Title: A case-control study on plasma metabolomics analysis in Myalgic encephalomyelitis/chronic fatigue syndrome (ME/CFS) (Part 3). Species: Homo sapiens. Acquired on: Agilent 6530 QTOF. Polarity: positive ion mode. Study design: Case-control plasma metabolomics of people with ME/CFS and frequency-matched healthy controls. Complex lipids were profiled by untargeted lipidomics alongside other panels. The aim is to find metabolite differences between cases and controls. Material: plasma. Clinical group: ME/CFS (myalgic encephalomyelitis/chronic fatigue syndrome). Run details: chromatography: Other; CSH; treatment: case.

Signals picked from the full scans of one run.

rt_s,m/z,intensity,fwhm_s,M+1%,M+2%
309,518.892,2.4e3,4,-,-
309,673.542,6.4e3,4,48,-
309,865.529,6.3e3,11,-,-
309,687.556,3.6e3,4,-,-
309,586.441,3.5e3,5,-,-
309,924.012,3.4e3,23,-,-
309,381.281,3.4e3,6,-,-
309,901.669,2.8e3,8,-,-
309,272.258,2.8e3,4,-,-
309,891.535,2.3e3,2,-,-
310,492.402,8.8e3,5,-,-
310,300.289,5.0e3,14,-,-
310,228.103,3.5e3,7,-,-
310,228.207,6.1e3,9,-,-
310,146.154,5.3e3,9,-,-
310,722.553,3.2e3,3,-,-
310,805.572,3.1e3,4,-,-
310,464.374,2.9e3,4,-,-
310,283.262,2.9e3,19,-,-
310,1606.144,2.6e3,5,-,-
311,508.867,2.5e3,5,-,-
311,218.117,2.3e3,6,-,-
311,967.413,2.3e3,8,-,-
311,255.235,4.3e3,8,-,-
311,866.624,4.0e3,5,71,-
311,909.460,3.4e3,5,-,-
311,888.530,3.3e3,5,-,-
311,214.091,2.8e3,3,-,-
311,1290.397,2.2e3,10,-,-
312,743.601,6.1e3,5,50,-
312,200.074,4.3e3,27,-,-
312,165.111,3.4e3,16,-,-
312,512.500,2.6e3,18,-,-
312,547.400,2.4e3,4,-,-
313,445.366,7.2e3,4,39,-
313,692.559,6.5e3,5,43,-
313,214.194,6.3e3,8,-,-
313,1574.145,6.1e3,4,109,-
313,1602.172,5.4e3,6,104,70
313,866.527,5.2e3,7,49,-
313,1695.027,4.9e3,9,56,56
313,1616.153,4.4e3,6,84,89
313,258.098,3.4e3,3,-,-
313,634.501,3.1e3,6,55,-
313,547.393,2.6e3,4,-,-
313,749.535,1.0e4,4,-,-
313,1524.132,4.8e3,4,134,65
313,890.542,4.5e3,11,-,-
313,1572.158,4.2e3,7,49,-
313,517.483,3.3e3,4,-,-
313,381.286,2.6e3,4,-,-
314,524.883,2.5e3,7,-,-
314,1500.119,2.3e3,3,-,-
314,825.634,2.3e3,5,-,-
314,969.410,2.3e3,8,-,-
314,1530.144,6.1e3,4,94,99
314,255.233,4.6e3,3,-,-
314,922.479,4.3e3,7,56,-
314,1098.842,2.9e3,10,84,-
315,789.570,5.1e3,7,-,-
315,1288.397,4.4e3,10,71,-
315,1693.022,3.8e3,10,118,-
315,435.319,3.8e3,10,-,-
315,805.590,2.7e3,3,-,-
315,1556.151,5.0e3,5,89,79
315,1581.152,4.2e3,7,74,-
315,924.494,2.9e3,6,-,-
315,891.545,2.8e3,10,-,-
316,194.117,1.0e4,86,-,-
316,824.619,4.5e3,6,-,-
316,844.634,3.9e3,8,-,-
316,136.065,3.6e3,5,-,-
316,551.925,3.2e3,5,-,-
316,610.577,3.0e3,5,-,-
316,778.577,2.6e3,6,-,-
316,909.450,5.3e3,7,52,75
316,1286.395,5.3e3,10,85,-
316,804.588,3.8e3,7,-,-
316,814.584,3.4e3,6,-,-
316,214.086,3.3e3,3,-,-
316,166.103,3.1e3,3,-,-
316,560.948,2.3e3,30,-,-
317,552.430,4.8e3,8,48,-
317,138.125,3.5e3,13,-,-
318,153.136,3.4e3,34,-,-
318,822.597,9.7e3,13,54,-
318,258.097,3.6e3,3,-,-
319,240.226,7.7e3,19,-,-
319,775.573,5.9e3,6,-,-
319,813.607,4.9e3,7,-,-
319,533.904,3.8e3,56,-,-
319,381.280,3.3e3,7,-,-
319,239.149,3.3e3,6,-,-
319,136.069,2.8e3,7,-,-
319,242.121,4.2e3,51,-,-
319,826.640,3.8e3,7,-,-
319,219.205,3.0e3,18,-,-
320,187.060,1.0e4,33,-,-
320,718.574,1.0e4,9,51,-
320,764.561,7.5e3,6,51,-
